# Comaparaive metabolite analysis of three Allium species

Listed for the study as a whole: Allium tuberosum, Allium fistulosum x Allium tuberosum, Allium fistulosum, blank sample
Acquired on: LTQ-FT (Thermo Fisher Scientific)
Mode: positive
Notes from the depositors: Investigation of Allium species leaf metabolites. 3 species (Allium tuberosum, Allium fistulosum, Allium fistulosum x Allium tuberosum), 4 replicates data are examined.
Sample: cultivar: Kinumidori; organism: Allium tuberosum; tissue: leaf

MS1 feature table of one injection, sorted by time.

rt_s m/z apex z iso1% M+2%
1727 382.029 2.1e4 - - -
1729 534.053 2.8e4 - - -
1731 821.361 4.8e4 1 40 -
1732 539.616 2.1e4 - - -
1732 269.812 1.7e4 - - -
1734 558.585 2.1e4 - - -
1736 872.090 2.2e4 - - -
1738 541.281 3.2e4 - - -
1738 249.206 3.1e4 - - -
1738 376.028 2.2e4 - - -
1738 378.029 1.6e4 - - -
1740 540.603 1.5e4 - - -
1742 224.012 6.8e4 - - -
1742 539.623 1.9e4 - - -
1742 390.111 1.6e4 - - -
1743 223.064 3.7e4 - - -
1743 610.304 1.9e4 - - -
1745 643.241 9.0e4 - - -
1745 142.097 4.7e4 - - -
1747 236.184 4.1e4 - - -
1749 810.450 2.5e4 2 84 -
1751 347.085 2.7e4 - - -
1751 382.029 1.8e4 - - -
1753 224.012 6.8e4 - - -
1753 142.098 3.6e4 - - -
1754 872.492 3.4e4 - - -
1754 266.232 3.3e4 - - -
1756 810.399 6.5e4 - - -
1756 242.074 3.1e4 - - -
1756 243.071 2.8e4 - - -
1756 541.281 2.1e4 - - -
1758 376.033 2.0e4 - - -
1760 198.185 2.2e4 - - -
1760 384.295 1.5e4 - - -
1762 315.096 1.9e4 - - -
1762 283.100 1.5e4 - - -
1763 367.269 1.6e4 - - -
1765 253.038 2.8e4 - - -
1765 818.412 2.1e4 - - -
1767 578.311 1.9e4 - - -
